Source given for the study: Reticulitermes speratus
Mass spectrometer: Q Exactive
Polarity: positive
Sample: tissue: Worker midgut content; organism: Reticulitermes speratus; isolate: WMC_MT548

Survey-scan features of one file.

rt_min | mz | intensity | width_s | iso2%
34.73 | 477.2235 | 4.6e4 | 20 | -
34.73 | 254.2115 | 3.7e4 | 20 | -
34.73 | 394.3528 | 3.4e4 | 50 | -
34.73 | 249.1546 | 3.4e4 | 66 | -
34.73 | 289.2367 | 3.3e4 | 50 | -
34.73 | 449.3603 | 3.1e4 | 30 | -
34.77 | 781.5626 | 1.2e5 | 20 | -
34.77 | 908.6236 | 1.0e5 | 9 | -
34.77 | 765.5885 | 1.0e5 | 11 | -
34.77 | 562.5197 | 8.9e4 | 9 | -
34.77 | 223.0965 | 5.9e4 | 23 | -
34.77 | 561.5054 | 5.8e4 | 9 | -
34.80 | 619.5162 | 1.2e5 | 9 | -
34.80 | 490.3176 | 1.0e5 | 20 | -
34.80 | 304.2664 | 7.7e4 | 46 | -
34.80 | 632.5253 | 6.5e4 | 16 | -
34.80 | 258.8992 | 4.0e4 | 18 | -
34.80 | 270.2793 | 2.9e4 | 30 | -
34.84 | 768.5533 | 1.7e5 | 20 | -
34.84 | 550.2184 | 1.0e5 | 11 | -
34.88 | 700.5274 | 1.1e5 | 9 | -
34.88 | 564.3593 | 9.1e4 | 84 | -
34.92 | 695.5454 | 1.6e5 | 33 | -
34.92 | 711.5204 | 1.4e5 | 28 | -
34.95 | 560.5019 | 1.7e5 | 24 | -
34.95 | 533.3414 | 1.6e5 | 24 | -
34.95 | 428.7495 | 1.2e5 | 20 | -
34.95 | 652.4119 | 1.1e5 | 22 | -
34.99 | 868.5412 | 1.6e5 | 18 | -
34.99 | 703.5761 | 1.5e5 | 27 | -
34.99 | 846.5809 | 1.3e5 | 22 | -
34.99 | 222.1126 | 6.4e4 | 18 | -
35.02 | 743.5388 | 1.7e5 | 18 | -
35.02 | 282.2215 | 1.7e5 | 24 | -
35.02 | 938.5424 | 1.6e5 | 19 | -
35.02 | 922.5270 | 1.5e5 | 18 | -
35.02 | 773.5866 | 1.5e5 | 15 | -
35.02 | 835.0513 | 1.3e5 | 11 | -
35.02 | 430.2437 | 1.1e5 | 183 | -
35.06 | 265.1953 | 1.4e5 | 76 | -
35.06 | 423.7767 | 9.7e4 | 26 | -
35.10 | 514.4384 | 1.5e5 | 8 | -
35.10 | 696.5513 | 1.1e5 | 8 | -
35.14 | 490.4259 | 1.1e5 | 13 | -
35.14 | 477.2242 | 6.0e4 | 15 | -
35.17 | 614.4848 | 6.2e4 | 17 | -
35.17 | 540.5360 | 5.9e4 | 11 | -
35.17 | 249.1547 | 2.5e4 | 17 | -
35.20 | 771.5458 | 1.5e5 | 11 | -
35.20 | 824.4755 | 1.5e5 | 10 | -
35.20 | 732.5528 | 1.4e5 | 13 | -
35.20 | 228.2322 | 8.9e4 | 217 | -
35.20 | 618.5664 | 8.3e4 | 13 | -
35.20 | 831.5107 | 7.6e4 | 10 | -
35.20 | 436.3424 | 7.1e4 | 13 | -
35.20 | 605.5518 | 6.7e4 | 15 | -
35.20 | 393.0656 | 4.9e4 | 17 | -
35.20 | 411.2512 | 3.3e4 | 10 | -
35.24 | 818.4607 | 1.6e5 | 10 | -
35.24 | 840.4484 | 1.3e5 | 10 | -
35.24 | 817.4595 | 1.2e5 | 13 | -
35.24 | 279.0933 | 1.1e5 | 57 | -
35.24 | 774.4614 | 1.0e5 | 12 | -
35.24 | 775.4644 | 8.3e4 | 8 | -
35.24 | 325.1776 | 8.0e4 | 126 | -
35.24 | 639.4960 | 6.5e4 | 13 | -
35.24 | 499.2053 | 5.5e4 | 15 | -
35.24 | 779.5330 | 5.3e4 | 8 | -
35.28 | 930.7220 | 1.2e5 | 10 | -
35.28 | 951.6471 | 7.2e4 | 10 | -
35.28 | 623.5237 | 5.9e4 | 8 | -
35.28 | 256.0869 | 4.8e4 | 22 | -
35.28 | 757.5545 | 4.1e4 | 11 | -
35.28 | 274.2741 | 3.4e4 | 8 | -
35.28 | 220.9344 | 3.4e4 | 13 | -
35.31 | 908.6217 | 1.4e5 | 13 | -
35.31 | 602.5130 | 1.2e5 | 15 | -
35.31 | 774.6762 | 1.0e5 | 9 | -
35.31 | 453.2064 | 6.1e4 | 40 | -
35.31 | 339.1313 | 3.9e4 | 13 | -
35.31 | 392.9940 | 3.7e4 | 13 | -
35.31 | 320.8695 | 3.3e4 | 13 | -
35.34 | 750.5433 | 1.5e5 | 11 | -
35.39 | 814.5609 | 1.3e5 | 23 | -
35.39 | 241.2036 | 6.4e4 | 18 | -
35.39 | 591.4384 | 6.0e4 | 11 | -
35.39 | 433.2140 | 5.0e4 | 36 | -
35.39 | 520.3330 | 4.5e4 | 15 | -
35.43 | 850.5707 | 1.3e5 | 14 | -
35.43 | 707.4874 | 1.0e5 | 23 | -
35.43 | 428.3816 | 4.7e4 | 49 | -
35.47 | 694.4970 | 1.7e5 | 11 | -
35.47 | 608.3869 | 1.3e5 | 46 | -
35.47 | 925.5125 | 1.1e5 | 19 | -
35.47 | 515.1792 | 1.0e5 | 34 | -
35.47 | 697.2289 | 7.5e4 | 36 | -
35.47 | 613.1835 | 6.6e4 | 63 | -
35.47 | 304.2644 | 6.2e4 | 38 | -
35.47 | 306.2631 | 5.7e4 | 25 | -
35.47 | 696.4400 | 5.1e4 | 34 | -
35.51 | 1138.8103 | 1.7e5 | 9 | -
35.51 | 474.1358 | 1.4e5 | 55 | -
35.51 | 776.5385 | 1.4e5 | 12 | -
35.51 | 679.3364 | 1.3e5 | 40 | -
35.51 | 659.2731 | 1.3e5 | 14 | -
35.51 | 1165.2722 | 1.3e5 | 9 | -
35.51 | 1185.7613 | 1.2e5 | 9 | -
35.51 | 941.4844 | 1.2e5 | 16 | -
35.51 | 446.2911 | 9.9e4 | 21 | -
35.51 | 490.3178 | 9.6e4 | 38 | -
35.51 | 884.4358 | 8.9e4 | 19 | -
35.51 | 371.1011 | 7.2e4 | 44 | -
35.51 | 225.1022 | 5.4e4 | 36 | -
35.51 | 605.4981 | 4.8e4 | 16 | -
35.51 | 246.1700 | 4.1e4 | 38 | -
35.55 | 798.4710 | 1.5e5 | 11 | -
35.55 | 799.4754 | 1.4e5 | 11 | -
35.55 | 903.5276 | 1.2e5 | 19 | -
35.55 | 860.5249 | 1.2e5 | 11 | -
35.55 | 464.1448 | 1.0e5 | 19 | -
35.55 | 1522.5779 | 9.1e4 | 9 | -
35.55 | 848.4776 | 8.1e4 | 19 | -
35.55 | 445.4082 | 8.1e4 | 36 | -
35.55 | 420.3195 | 7.0e4 | 51 | -
35.55 | 570.4586 | 6.5e4 | 36 | -
35.55 | 343.1647 | 6.0e4 | 21 | -
35.55 | 391.7535 | 5.2e4 | 14 | -
35.55 | 676.2968 | 5.2e4 | 32 | -
35.55 | 234.2000 | 4.8e4 | 11 | -
35.58 | 1532.0676 | 1.4e5 | 11 | -
35.58 | 882.4381 | 1.3e5 | 16 | -
35.58 | 865.4647 | 1.0e5 | 16 | -
35.58 | 494.2498 | 9.0e4 | 46 | -
35.58 | 533.8433 | 8.8e4 | 19 | -
35.58 | 541.2689 | 8.4e4 | 61 | -
35.58 | 488.3948 | 6.2e4 | 61 | -
35.62 | 868.4632 | 1.5e5 | 21 | -
35.62 | 692.6339 | 1.4e5 | 31 | -
35.62 | 687.5818 | 1.4e5 | 29 | -
35.62 | 864.5031 | 8.8e4 | 16 | -
35.62 | 458.1618 | 8.2e4 | 80 | -
35.62 | 880.4787 | 8.1e4 | 9 | -
35.62 | 817.3994 | 7.9e4 | 7 | -
35.62 | 856.5054 | 7.7e4 | 11 | -
35.62 | 445.1202 | 7.3e4 | 73 | -
35.62 | 934.4511 | 6.6e4 | 9 | -
35.62 | 251.1278 | 4.8e4 | 40 | -
35.66 | 564.5353 | 1.7e5 | 13 | -
35.66 | 641.4222 | 1.3e5 | 9 | -
35.66 | 908.6222 | 9.6e4 | 9 | -
35.66 | 524.5043 | 9.3e4 | 11 | -
35.66 | 872.4808 | 8.8e4 | 22 | -
35.66 | 681.2542 | 5.3e4 | 22 | -
35.70 | 355.1056 | 8.5e4 | 78 | -
35.70 | 605.5304 | 6.7e4 | 11 | -
35.70 | 591.4386 | 6.1e4 | 17 | -
35.70 | 660.5431 | 4.0e4 | 13 | -
35.74 | 718.6496 | 7.7e4 | 11 | -
35.74 | 457.2715 | 4.0e4 | 21 | -
35.74 | 838.5679 | 3.0e4 | 48 | -
35.74 | 726.5446 | 3.0e4 | 9 | -
35.77 | 529.4613 | 1.4e5 | 13 | -
35.77 | 546.4891 | 1.3e5 | 19 | -
35.77 | 591.5713 | 9.3e4 | 10 | -
35.77 | 551.4437 | 8.5e4 | 15 | -
35.77 | 752.5595 | 6.8e4 | 10 | -
35.77 | 864.5715 | 4.9e4 | 19 | -
35.77 | 895.5654 | 4.8e4 | 12 | -
35.77 | 849.2742 | 4.7e4 | 8 | -
35.77 | 877.5788 | 3.0e4 | 21 | -
35.77 | 295.1489 | 2.7e4 | 10 | -
35.77 | 330.9660 | 2.5e4 | 69 | -
35.77 | 739.5762 | 2.5e4 | 25 | -
35.81 | 816.5756 | 8.8e4 | 41 | -
35.81 | 528.4545 | 7.2e4 | 8 | -
35.81 | 675.5795 | 6.9e4 | 19 | -
35.81 | 911.5411 | 5.6e4 | 12 | -
35.81 | 841.5770 | 5.2e4 | 15 | -
35.81 | 847.5911 | 4.1e4 | 17 | -
35.81 | 401.7637 | 3.8e4 | 13 | -
35.81 | 863.5651 | 3.3e4 | 15 | -
35.81 | 895.5046 | 2.9e4 | 15 | -
35.81 | 254.2115 | 2.4e4 | 50 | -
35.84 | 658.5410 | 1.2e5 | 10 | -
35.84 | 679.4709 | 8.1e4 | 12 | -
35.84 | 752.6027 | 7.9e4 | 8 | -
35.84 | 1084.7380 | 7.4e4 | 11 | -
35.84 | 304.2662 | 7.3e4 | 29 | -
35.84 | 879.5307 | 6.4e4 | 11 | -
35.84 | 856.5417 | 5.9e4 | 12 | -
35.84 | 720.5898 | 5.4e4 | 15 | -
35.84 | 734.5936 | 5.0e4 | 34 | -
35.84 | 239.1277 | 2.9e4 | 82 | -
35.84 | 903.4660 | 2.3e4 | 17 | -
35.84 | 247.1045 | 2.3e4 | 54 | -
35.87 | 596.5255 | 1.1e5 | 14 | -
35.87 | 553.3694 | 1.0e5 | 13 | -
35.87 | 744.6248 | 8.8e4 | 8 | -
35.87 | 586.5170 | 8.1e4 | 11 | -
35.87 | 515.4125 | 7.2e4 | 10 | -
35.87 | 393.0656 | 7.1e4 | 22 | -
35.87 | 537.3950 | 5.8e4 | 8 | -
35.87 | 816.5067 | 3.0e4 | 12 | -
35.87 | 571.9052 | 2.9e4 | 46 | -
35.87 | 377.0185 | 2.7e4 | 58 | -
35.87 | 904.4201 | 2.4e4 | 10 | -
35.90 | 617.4547 | 1.0e5 | 14 | -
35.90 | 792.4923 | 6.0e4 | 10 | -
35.90 | 808.5269 | 3.7e4 | 17 | -
35.90 | 776.5174 | 3.4e4 | 12 | -
35.90 | 609.3889 | 3.3e4 | 161 | -
35.90 | 810.5266 | 3.2e4 | 26 | -
35.90 | 614.1813 | 3.1e4 | 42 | -
35.90 | 318.1532 | 2.6e4 | 58 | -
35.90 | 793.5574 | 2.5e4 | 8 | -
35.94 | 686.5569 | 1.3e5 | 15 | -
35.94 | 714.5439 | 8.6e4 | 12 | -
35.94 | 932.7348 | 7.2e4 | 9 | -
35.94 | 601.4819 | 5.6e4 | 12 | -
35.94 | 953.6638 | 4.7e4 | 15 | -
35.94 | 708.4878 | 4.3e4 | 10 | -
36.01 | 343.1734 | 3.7e4 | 88 | -
36.01 | 706.5388 | 3.4e4 | 11 | -
36.01 | 691.5125 | 3.1e4 | 17 | -
36.04 | 564.5352 | 1.5e5 | 15 | -
36.04 | 768.5882 | 2.4e4 | 10 | -
36.04 | 392.9938 | 2.4e4 | 54 | -
36.08 | 774.5656 | 4.5e4 | 21 | -
36.08 | 747.6389 | 2.7e4 | 17 | -
36.12 | 733.5869 | 7.9e4 | 11 | -
36.12 | 304.2336 | 4.9e4 | 32 | -
36.12 | 349.9972 | 2.4e4 | 41 | -
36.12 | 295.1502 | 2.4e4 | 38 | -
36.15 | 715.5751 | 6.1e4 | 13 | -
36.15 | 839.6434 | 3.0e4 | 27 | -
36.18 | 951.6484 | 8.8e4 | 10 | -
36.18 | 935.6764 | 7.1e4 | 14 | -
36.18 | 558.5096 | 6.4e4 | 13 | -
36.18 | 378.9781 | 5.5e4 | 15 | -
36.18 | 913.6933 | 5.3e4 | 10 | -
36.18 | 595.5775 | 3.7e4 | 10 | -
36.18 | 380.0167 | 3.4e4 | 66 | -
36.18 | 1148.3297 | 3.3e4 | 8 | -
36.18 | 801.5615 | 3.3e4 | 10 | -
36.18 | 335.0327 | 3.2e4 | 56 | -
36.18 | 563.4651 | 3.2e4 | 12 | -
36.18 | 290.9126 | 2.7e4 | 50 | -
36.18 | 281.0998 | 2.6e4 | 57 | -
36.18 | 251.0467 | 2.4e4 | 41 | -
36.18 | 528.5149 | 2.3e4 | 17 | -
36.18 | 332.9593 | 2.3e4 | 21 | -
36.23 | 576.5352 | 4.3e4 | 14 | -
36.23 | 502.4833 | 3.6e4 | 10 | -
36.23 | 228.9785 | 2.8e4 | 61 | -
36.26 | 717.5904 | 1.1e5 | 50 | -
36.26 | 567.4181 | 4.2e4 | 10 | -
36.26 | 716.5545 | 2.3e4 | 44 | -
36.29 | 737.5357 | 9.1e4 | 17 | -
36.29 | 792.4928 | 7.6e4 | 13 | -
36.29 | 449.3992 | 7.1e4 | 12 | -
36.29 | 684.5779 | 6.2e4 | 36 | -
36.29 | 776.5185 | 5.9e4 | 13 | -
36.29 | 761.6447 | 5.6e4 | 10 | -
36.29 | 742.6198 | 3.6e4 | 31 | -
36.29 | 304.3041 | 3.4e4 | 61 | -
36.29 | 808.4672 | 3.0e4 | 8 | -
36.29 | 782.5683 | 2.7e4 | 27 | -
36.29 | 310.9774 | 2.3e4 | 64 | -
36.32 | 721.5622 | 1.6e5 | 17 | -
36.32 | 724.5260 | 1.1e5 | 18 | -
36.32 | 556.4727 | 6.4e4 | 33 | -
36.32 | 914.7256 | 3.9e4 | 12 | -
36.32 | 739.5733 | 3.1e4 | 20 | -
36.32 | 822.5983 | 2.9e4 | 38 | -
36.32 | 588.5248 | 2.8e4 | 17 | -
36.36 | 740.4997 | 6.3e4 | 34 | -
36.36 | 220.9346 | 6.0e4 | 67 | -
36.36 | 236.9084 | 4.1e4 | 90 | -
36.36 | 554.5510 | 3.1e4 | 17 | -
36.40 | 770.6064 | 5.5e4 | 18 | -
36.40 | 304.2336 | 5.0e4 | 19 | -
36.40 | 274.8731 | 2.6e4 | 35 | -
36.40 | 262.1652 | 2.5e4 | 39 | -
36.43 | 736.6092 | 1.7e5 | 12 | -
36.43 | 754.6193 | 6.3e4 | 13 | -
36.43 | 793.5798 | 5.1e4 | 10 | -
36.43 | 715.5492 | 4.3e4 | 20 | -
36.43 | 623.5036 | 4.1e4 | 11 | -
36.43 | 258.8993 | 3.4e4 | 54 | -
36.43 | 557.4762 | 3.1e4 | 31 | -
36.43 | 304.2716 | 2.9e4 | 41 | -
36.43 | 269.0630 | 2.4e4 | 50 | -
36.46 | 937.6687 | 1.2e5 | 12 | 27
36.46 | 776.6048 | 9.3e4 | 10 | -
36.46 | 731.5224 | 9.2e4 | 35 | -
36.46 | 921.6942 | 8.8e4 | 10 | -
36.46 | 780.5519 | 8.0e4 | 16 | -
36.46 | 330.9769 | 2.4e4 | 24 | -
36.50 | 372.8829 | 2.5e4 | 46 | -
36.53 | 558.5096 | 1.4e5 | 13 | -
36.53 | 704.5592 | 1.3e5 | 14 | -
36.53 | 586.4595 | 9.9e4 | 10 | -
36.53 | 587.4651 | 9.2e4 | 12 | -
36.53 | 609.4492 | 6.8e4 | 10 | -
36.53 | 528.4992 | 4.5e4 | 12 | -
36.53 | 726.5410 | 3.8e4 | 21 | -
36.53 | 852.5707 | 3.7e4 | 10 | -
36.53 | 327.9043 | 3.7e4 | 65 | -
36.53 | 322.8681 | 2.7e4 | 54 | -
36.53 | 577.4020 | 2.6e4 | 27 | -
36.56 | 800.5568 | 1.3e5 | 23 | -
36.56 | 563.4650 | 8.3e4 | 13 | -
36.56 | 910.6384 | 6.3e4 | 12 | -
36.56 | 584.5610 | 3.6e4 | 13 | -
36.56 | 252.8822 | 3.2e4 | 69 | -
36.60 | 750.5416 | 1.5e5 | 12 | -
36.60 | 781.6201 | 7.4e4 | 21 | -
36.60 | 771.5742 | 6.3e4 | 31 | -
36.60 | 797.5925 | 5.2e4 | 10 | -
36.60 | 242.9254 | 4.3e4 | 52 | -
36.60 | 287.0739 | 3.8e4 | 83 | -
36.60 | 788.4984 | 3.4e4 | 8 | -
36.60 | 276.1210 | 2.4e4 | 52 | -
36.63 | 288.9219 | 4.4e4 | 90 | -
36.63 | 732.5260 | 4.2e4 | 14 | -
36.63 | 622.5411 | 3.5e4 | 21 | -
36.63 | 318.9075 | 3.4e4 | 48 | -
36.67 | 794.6047 | 7.4e4 | 13 | -
36.71 | 790.5157 | 1.6e5 | 11 | -
36.71 | 604.5080 | 1.1e5 | 11 | -
36.71 | 588.5327 | 9.7e4 | 15 | -
36.71 | 618.5439 | 8.7e4 | 13 | -
36.71 | 578.5505 | 6.9e4 | 13 | -
36.71 | 832.2412 | 3.1e4 | 65 | -
36.71 | 237.1638 | 2.7e4 | 54 | -
36.74 | 798.6370 | 1.2e5 | 17 | -
36.74 | 634.5174 | 1.0e5 | 13 | -
36.74 | 796.5251 | 8.0e4 | 15 | -
36.74 | 922.6833 | 5.7e4 | 8 | -
36.74 | 658.5408 | 4.3e4 | 8 | -
36.74 | 937.5598 | 3.8e4 | 12 | -
36.74 | 316.0016 | 3.8e4 | 64 | -
36.74 | 279.2318 | 3.1e4 | 15 | -
36.74 | 369.1252 | 2.7e4 | 71 | -
36.77 | 818.5865 | 1.7e5 | 10 | -
36.77 | 811.0997 | 1.5e5 | 8 | -
36.77 | 908.5734 | 1.3e5 | 12 | -
36.77 | 807.5906 | 1.2e5 | 8 | -
36.77 | 887.5424 | 8.5e4 | 12 | -
36.77 | 940.5575 | 8.3e4 | 14 | -
36.77 | 924.5427 | 7.2e4 | 14 | -
36.77 | 930.5526 | 6.5e4 | 8 | -
36.77 | 285.2421 | 6.4e4 | 14 | -
36.77 | 962.5495 | 4.8e4 | 23 | -
36.77 | 862.5424 | 4.4e4 | 10 | -
36.77 | 304.1903 | 4.3e4 | 128 | -
36.77 | 241.2036 | 4.2e4 | 29 | -
36.77 | 239.1430 | 3.3e4 | 44 | -
36.77 | 333.9743 | 3.2e4 | 22 | -
36.77 | 475.1307 | 2.3e4 | 13 | -
36.81 | 888.5438 | 1.5e5 | 12 | 94
36.81 | 868.5582 | 8.9e4 | 14 | 62
36.81 | 550.4906 | 7.5e4 | 10 | -
36.81 | 223.1485 | 7.4e4 | 697 | -
36.81 | 612.5566 | 6.6e4 | 10 | -
36.81 | 956.5314 | 5.8e4 | 17 | -
36.81 | 792.5647 | 5.1e4 | 26 | -
36.81 | 1015.5770 | 4.5e4 | 10 | -
36.81 | 297.0825 | 4.0e4 | 10 | -
36.81 | 251.1852 | 3.6e4 | 60 | -
36.81 | 946.5263 | 3.4e4 | 14 | -
36.81 | 306.2635 | 3.2e4 | 19 | -
36.81 | 856.5863 | 3.2e4 | 15 | -
36.81 | 244.1907 | 3.0e4 | 66 | -
36.84 | 928.7055 | 1.7e5 | 10 | 48
36.84 | 413.7855 | 1.2e5 | 14 | -
36.84 | 549.4878 | 1.2e5 | 14 | -
36.84 | 771.6386 | 8.1e4 | 14 | -
36.84 | 884.5321 | 7.7e4 | 14 | -
36.84 | 904.5860 | 5.4e4 | 13 | -
36.84 | 512.3311 | 4.3e4 | 46 | -
36.84 | 330.0085 | 3.5e4 | 23 | -
36.84 | 304.3013 | 3.0e4 | 19 | -
36.84 | 565.3628 | 3.0e4 | 21 | -
36.87 | 304.2299 | 7.1e4 | 79 | -
36.87 | 584.5624 | 5.4e4 | 9 | -
36.87 | 718.5946 | 3.6e4 | 11 | -
36.87 | 835.5726 | 3.4e4 | 19 | -
36.87 | 283.2253 | 2.6e4 | 77 | -
36.87 | 246.1700 | 2.3e4 | 73 | -
36.91 | 914.7240 | 9.5e4 | 9 | -
36.91 | 812.5108 | 8.2e4 | 11 | -
36.91 | 804.4709 | 7.9e4 | 11 | -
36.91 | 784.4845 | 5.7e4 | 9 | -
36.91 | 834.4936 | 4.4e4 | 11 | -
36.91 | 768.6348 | 3.7e4 | 23 | -
36.91 | 239.1641 | 3.3e4 | 25 | -
36.91 | 335.2219 | 3.2e4 | 77 | -
36.91 | 237.1120 | 3.1e4 | 88 | -
36.91 | 269.2474 | 3.1e4 | 23 | -
